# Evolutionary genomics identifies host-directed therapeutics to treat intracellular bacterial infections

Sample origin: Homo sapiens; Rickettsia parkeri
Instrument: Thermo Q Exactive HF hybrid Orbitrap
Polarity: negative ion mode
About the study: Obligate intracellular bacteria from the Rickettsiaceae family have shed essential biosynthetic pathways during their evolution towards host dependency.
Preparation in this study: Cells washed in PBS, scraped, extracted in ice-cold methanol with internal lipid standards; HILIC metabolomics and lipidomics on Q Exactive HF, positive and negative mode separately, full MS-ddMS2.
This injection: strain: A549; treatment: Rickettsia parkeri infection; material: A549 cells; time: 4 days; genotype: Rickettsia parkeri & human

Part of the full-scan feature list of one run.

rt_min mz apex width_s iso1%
5.63 126.881 1.2e5 2 -
5.63 61.988 1.2e6 3 -
5.63 164.836 1.1e6 13 -
5.63 436.283 9.6e5 2 25
5.63 180.900 2.6e5 14 -
5.63 90.988 2.4e5 4 -
5.63 170.871 2.3e5 13 -
5.63 483.152 1.1e5 4 28
5.63 163.839 9.3e4 13 -
5.64 311.140 1.5e5 3 -
5.65 452.279 5.9e5 5 27
5.65 158.847 2.3e5 14 -
5.65 140.986 2.2e5 25 -
5.65 193.013 1.1e5 6 -
5.66 126.905 7.3e5 2 -
5.66 172.868 1.6e5 13 -
5.66 126.881 1.2e5 2 -
5.66 315.833 1.0e5 13 -
5.68 116.928 5.4e5 41 -
5.68 277.156 3.6e5 5 17
5.69 438.299 4.2e5 4 23
5.69 450.263 2.5e5 5 24
5.69 61.988 1.1e6 2 -
5.71 252.088 1.5e5 3 -
5.71 114.056 2.5e5 6 -
5.71 255.029 1.7e5 5 -
5.71 306.027 1.0e5 5 -
5.72 480.310 3.4e5 2 27
5.72 883.535 3.1e5 4 51
5.72 213.895 1.8e5 8 -
5.73 758.498 1.7e5 8 52
5.73 221.903 1.0e5 17 -
5.74 478.294 1.6e5 3 24
5.74 810.530 1.6e5 3 42
5.75 215.892 1.3e5 8 -
5.76 857.519 1.7e5 3 50
5.77 116.928 4.7e5 3 -
5.78 452.278 1.9e5 2 19
5.79 160.061 1.2e6 6 7
5.79 788.545 5.2e5 4 44
5.79 786.530 3.0e5 3 54
5.79 311.140 2.0e5 4 17
5.79 68.996 1.6e5 61 -
5.79 349.013 9.5e4 15 -
5.81 885.551 8.6e5 3 54
5.81 760.514 6.5e5 4 46
5.81 173.926 1.7e5 17 -
5.81 191.020 1.0e5 15 -
5.82 887.566 7.8e5 4 53
5.82 438.299 1.4e5 2 20
5.83 732.483 2.3e5 3 36
5.83 889.575 1.5e5 5 28
5.84 859.535 3.3e5 4 52
5.84 300.077 1.7e5 4 16
5.84 857.519 1.7e5 2 52
5.85 87.009 5.2e5 3 5
5.85 116.928 4.2e5 3 -
5.87 861.550 4.1e5 3 56
5.88 835.534 1.4e5 3 56
5.88 126.881 1.0e5 2 -
5.89 833.520 3.3e5 3 41
5.90 126.905 6.7e5 12 -
5.90 116.928 5.3e5 3 -
5.90 255.822 5.3e5 18 -
5.90 257.819 5.1e5 19 -
5.90 199.805 1.7e5 10 -
5.91 87.009 5.1e5 5 -
5.91 96.970 4.1e5 29 -
5.91 195.811 2.5e5 18 -
5.91 259.816 1.6e5 19 -
5.94 126.881 2.0e5 4 -
5.95 96.970 4.3e5 3 -
5.96 273.146 1.3e5 3 14
5.96 128.959 1.8e5 57 -
5.97 94.981 1.5e5 14 -
5.98 197.808 3.3e5 16 -
5.98 317.830 1.0e5 19 -
5.98 90.988 2.1e5 2 -
5.99 189.858 8.8e5 18 -
5.99 173.045 2.9e5 6 -
5.99 91.020 1.8e5 3 -
6.02 90.987 2.2e5 3 -
6.02 143.865 9.6e4 17 -
6.03 316.167 1.7e5 3 19
6.03 96.970 5.0e5 5 -
6.05 279.148 2.1e5 4 18
6.05 164.039 1.7e5 5 -
6.05 148.007 1.5e5 8 -
6.05 141.868 1.3e5 18 -
6.05 311.159 1.3e5 4 -
6.05 343.096 9.7e4 4 -
6.06 96.970 4.8e5 2 -
6.07 126.905 6.3e5 5 -
6.09 214.880 9.4e4 18 -
6.10 161.842 1.4e5 18 -
6.10 182.896 1.3e5 23 -
6.11 116.928 5.1e5 3 -
6.11 258.916 1.6e5 24 -
6.11 227.104 1.1e5 5 -
6.12 119.947 9.6e4 17 -
6.12 126.905 6.3e5 41 -
6.12 158.847 3.6e5 19 -
6.12 140.986 3.1e5 57 -
6.12 146.966 1.5e5 21 -
6.12 173.004 1.5e5 21 -
6.12 191.855 1.4e5 17 -
6.12 263.140 1.9e5 5 16
6.14 240.911 1.7e5 20 -
6.14 92.928 1.4e5 16 -
6.15 96.970 5.0e5 6 -
6.15 170.871 3.8e5 19 4
6.15 126.881 2.2e5 14 -
6.15 315.833 1.4e5 20 -
6.15 134.865 6.2e5 24 -
6.15 116.928 5.2e5 4 -
6.15 128.878 1.3e5 19 -
6.16 180.900 3.8e5 23 -
6.16 102.957 1.6e5 20 -
6.16 136.910 1.5e5 22 -
6.17 96.970 4.7e5 3 -
6.18 232.931 1.5e5 36 20
6.19 512.273 2.1e5 3 24
6.20 277.156 8.4e5 4 15
6.20 274.093 2.8e5 5 -
6.20 316.167 1.6e5 2 24
6.20 207.010 1.3e5 4 -
6.20 91.020 2.3e5 10 -
6.20 171.033 1.7e5 4 -
6.21 227.067 2.8e5 3 -
6.21 165.022 2.7e5 32 5
6.21 183.077 1.2e5 3 -
6.21 351.144 2.1e5 4 13
6.22 187.942 2.0e5 61 -
6.22 378.163 9.2e4 4 -
6.23 403.137 1.2e5 3 15
6.23 449.143 2.2e5 3 19
6.23 439.114 1.9e5 3 18
6.26 335.061 5.0e5 8 12
6.26 413.004 3.1e5 8 15
6.26 157.013 2.1e5 3 -
6.26 135.031 1.7e5 7 -
6.26 150.052 1.7e5 3 -
6.26 82.972 1.7e5 3 -
6.26 107.994 1.4e5 3 -
6.26 255.106 1.2e5 2 -
6.26 208.935 1.2e5 3 -
6.26 398.075 1.2e5 4 18
6.26 66.769 1.0e5 8 -
6.26 245.077 1.0e5 3 -
6.26 235.048 9.8e4 3 -
6.27 535.155 5.3e5 6 25
6.27 80.975 5.0e5 3 -
6.27 129.994 3.0e5 3 -
6.27 131.991 1.9e5 3 -
6.27 140.023 1.2e5 3 -
6.27 402.975 1.2e5 8 -
6.27 268.071 9.5e4 7 -
6.27 61.988 9.3e5 2 -
6.27 330.069 5.5e5 8 13
6.27 116.928 4.4e5 27 -
6.27 227.017 2.7e5 3 -
6.27 252.038 2.0e5 3 -
6.27 557.136 1.4e5 5 25
6.27 254.035 1.4e5 3 -
6.27 313.079 1.1e5 6 -
6.28 305.047 4.0e5 9 -
6.28 225.019 2.7e5 3 -
6.28 256.099 2.2e5 4 14
6.29 381.066 1.5e5 5 19
6.29 365.051 1.5e5 9 15
6.29 304.054 1.4e5 9 13
6.29 325.032 1.7e5 10 -
6.31 61.988 1.0e6 2 -
6.31 899.507 1.3e5 3 -
6.31 348.193 1.6e5 2 20
6.31 571.131 1.5e5 7 -
6.32 261.128 1.8e5 3 -
6.33 606.378 1.2e5 3 29
6.34 61.988 1.2e6 5 -
6.34 499.126 1.6e5 4 41
6.34 195.811 1.4e5 7 -
6.35 166.833 1.6e5 8 -
6.35 172.993 1.4e5 12 -
6.35 161.842 1.1e5 8 -
6.35 187.861 9.5e5 7 3
6.35 548.300 1.1e5 2 27
6.36 546.284 1.9e5 4 -
6.36 580.363 1.1e5 3 34
6.36 199.805 9.9e4 7 -
6.36 158.847 2.9e5 8 -
6.36 538.315 1.5e5 2 30
6.36 578.347 1.1e5 3 44
6.37 197.808 1.7e5 7 -
6.37 163.839 1.2e5 8 -
6.37 317.830 9.9e4 7 -
6.37 191.855 9.5e4 7 -
6.37 257.819 5.6e5 7 -
6.37 126.881 1.4e5 6 -
6.38 259.816 1.9e5 7 -
6.39 544.268 3.3e5 2 29
6.39 90.988 2.3e5 6 -
6.39 295.112 1.1e5 4 -
6.39 480.274 9.7e4 2 -
6.39 552.331 9.3e4 2 -
6.40 121.029 5.6e5 3 9
6.40 649.336 4.2e5 3 35
6.40 622.209 1.1e5 3 26
6.41 550.316 1.6e5 3 31
6.41 255.822 5.8e5 7 -
6.41 290.892 2.9e5 3 -
6.41 292.889 1.8e5 3 -
6.42 520.268 4.0e5 3 27
6.42 91.019 2.3e5 5 -
6.43 635.321 4.3e5 2 30
6.43 645.305 2.2e5 2 42
6.43 647.321 2.0e5 2 33
6.43 508.268 1.0e5 3 25
6.44 69.036 1.2e5 3 -
6.44 624.225 9.5e4 3 -
6.45 69.035 2.0e5 3 -
6.45 90.987 2.0e5 4 -
6.45 191.020 1.6e5 5 -
6.45 270.985 1.1e5 5 -
6.45 264.084 4.2e5 4 11
6.45 285.000 2.6e5 12 -
6.45 510.320 1.9e5 2 29
6.45 289.086 1.9e5 11 12
6.45 317.007 1.7e5 12 -
6.45 643.290 1.5e5 2 38
6.45 294.040 1.2e5 4 -
6.45 229.937 1.1e5 18 -
6.45 259.130 9.3e4 3 -
6.46 61.988 1.2e6 5 -
6.46 237.065 5.6e5 4 10
6.46 267.021 2.8e5 5 13
6.46 123.056 1.4e5 5 -
6.46 609.305 1.2e5 3 41
6.47 187.942 2.9e5 17 -
6.47 302.991 1.2e5 8 -
6.47 197.057 5.2e5 5 9
6.47 607.289 4.9e5 2 29
6.47 232.931 2.2e5 17 -
6.47 153.067 1.2e5 5 -
6.47 510.284 1.2e5 2 -
6.48 150.042 6.4e5 5 6
6.48 330.969 1.7e5 6 -
6.49 595.289 9.8e5 3 33
6.49 299.032 3.1e5 4 -
6.49 259.816 2.3e5 3 -
6.49 90.987 1.8e5 2 -
6.49 289.003 1.1e5 4 -
6.50 625.336 1.8e5 3 33
6.50 255.822 8.1e5 3 -
6.50 187.861 7.5e5 3 -
6.50 257.819 7.4e5 3 -
6.50 189.858 5.0e5 3 -
6.50 197.808 2.0e5 3 -
6.50 166.833 1.7e5 3 -
6.50 195.811 1.5e5 3 -
6.50 172.868 1.2e5 4 -
6.50 161.842 1.1e5 3 -
6.51 593.274 7.5e5 2 30
6.52 61.988 1.1e6 2 -
6.52 90.988 2.3e5 4 -
6.53 66.592 3.6e5 2 -
6.53 66.593 2.4e5 2 -
6.53 667.309 1.9e5 3 32
6.53 149.830 1.4e5 2 -
6.53 149.834 1.1e5 2 -
6.53 66.704 1.0e5 2 -
6.54 699.246 1.3e5 2 38
6.54 252.994 1.0e5 6 -
6.54 144.030 1.5e5 4 -
6.54 299.016 1.1e5 12 -
6.56 61.988 1.1e6 2 -
6.56 569.274 7.9e5 2 23
6.56 255.822 6.5e5 2 -
6.56 259.816 2.1e5 2 -
6.56 195.811 1.3e5 2 -
6.56 66.368 9.4e4 2 -
6.56 187.861 7.9e5 2 -
6.56 189.858 5.3e5 2 -
6.56 166.833 1.8e5 2 -
6.56 585.305 1.4e5 2 29
6.56 197.808 1.2e5 2 -
6.56 583.326 1.2e5 2 30
6.56 258.916 1.0e5 4 -
6.56 302.151 9.6e4 2 -
6.56 191.855 9.6e4 2 -
6.57 165.022 2.1e5 12 -
6.59 61.988 9.8e5 2 -
6.60 261.128 3.8e5 2 10
6.60 299.117 1.5e5 2 19
6.60 190.018 1.4e5 14 -
6.60 267.081 1.2e5 4 -
6.60 136.910 1.1e5 5 -
6.61 180.900 2.5e5 5 -
6.61 126.881 2.0e5 2 -
6.61 264.149 1.3e5 3 -
6.61 182.897 9.2e4 5 -
6.62 187.861 1.1e6 2 -
6.62 132.868 9.1e5 16 -
6.62 189.858 5.9e5 2 -
6.62 170.871 4.5e5 2 -
6.62 327.135 3.4e5 4 -
6.62 172.868 2.7e5 2 -
6.62 315.833 2.4e5 2 -
6.62 136.863 2.3e5 26 -
6.62 102.957 1.6e5 2 -
6.62 128.878 1.2e5 2 -
6.62 261.892 2.8e5 3 -
6.62 263.889 1.4e5 4 -
6.62 265.851 1.3e5 2 -
6.63 297.869 4.8e5 3 -
6.63 179.840 4.3e5 2 -
6.63 299.866 4.2e5 3 7
6.63 181.837 4.0e5 2 -
6.63 173.004 2.1e5 6 -
6.63 125.873 1.8e5 3 -
6.63 215.868 1.6e5 2 -
6.63 217.866 1.1e5 2 -
6.63 203.844 9.6e4 3 -
6.64 198.808 4.9e5 3 -
6.64 196.811 4.6e5 3 -
6.64 209.834 4.6e5 2 -
6.64 265.132 4.2e5 2 9
6.64 221.903 3.8e5 3 -
6.64 154.928 2.9e5 2 -
6.64 152.884 2.7e5 2 -
6.64 363.112 2.6e5 2 -
6.64 150.887 2.4e5 2 -
6.64 191.020 1.7e5 3 -
6.64 203.799 1.5e5 3 -
6.64 110.899 1.3e5 2 -
6.64 119.947 1.3e5 2 -
6.64 108.902 1.3e5 3 -
6.64 127.870 9.5e4 4 -
6.64 166.833 7.1e5 5 -
6.64 134.943 6.2e5 3 -
6.64 293.151 3.5e5 2 -
6.64 329.127 2.3e5 2 -
6.64 159.845 2.0e5 2 -
6.64 311.118 1.6e5 3 -
6.64 400.165 1.5e5 2 -
6.64 541.243 1.5e5 2 -
6.64 540.295 1.1e5 2 -
6.64 247.040 1.1e5 3 -
6.64 164.874 1.1e5 4 -
6.64 249.055 1.0e5 3 -
6.64 364.188 9.8e4 3 -
6.64 232.083 9.8e4 2 -
6.64 63.956 9.2e4 3 -
6.65 161.842 7.0e5 4 -
6.65 256.822 6.3e5 3 -
6.65 172.842 5.7e5 3 20
6.65 253.827 5.4e5 3 -
6.65 258.819 5.4e5 3 12
6.65 219.845 3.8e5 4 -
6.65 261.813 3.5e5 3 -
6.65 78.959 3.3e5 3 -
6.65 219.045 2.5e5 2 -
6.65 221.842 2.5e5 4 -
6.65 315.834 1.8e5 3 -
6.65 176.836 1.6e5 2 -
6.65 184.986 1.6e5 2 -
6.65 255.021 1.6e5 2 -
6.65 232.854 1.4e5 3 -
6.65 317.830 1.3e5 3 -
6.65 164.797 1.2e5 5 -
6.65 168.832 9.3e4 2 -
6.66 208.935 5.2e5 3 -
6.66 174.947 3.1e5 3 -
6.66 210.931 2.5e5 3 -
6.66 91.019 2.8e5 4 -
6.67 82.972 1.2e6 2 -
6.68 162.803 2.0e5 6 -
6.72 249.055 7.3e5 2 9
6.72 285.032 4.7e5 2 9
6.73 132.900 1.9e5 2 -
6.73 213.880 1.4e5 8 -
6.73 70.946 6.5e5 5 -
6.75 663.292 2.5e5 3 29
6.76 157.863 4.6e5 9 -
6.77 100.934 1.2e6 3 -
6.77 70.946 8.7e5 2 -
6.77 154.869 4.8e5 8 -
6.77 156.866 2.8e5 8 -
6.77 80.989 1.8e5 3 -
6.77 134.924 1.4e5 7 -
6.78 140.976 6.6e5 13 -
6.78 72.943 6.5e5 10 -
6.78 80.962 1.9e5 2 -
6.78 301.983 1.8e5 7 -
6.78 125.946 1.7e5 13 -
6.78 194.906 1.5e5 8 -
6.78 74.940 1.2e5 7 -
6.78 330.481 1.2e5 8 -
6.78 462.990 1.2e5 8 -
6.78 246.982 1.0e5 7 -
6.78 357.981 1.0e5 7 -
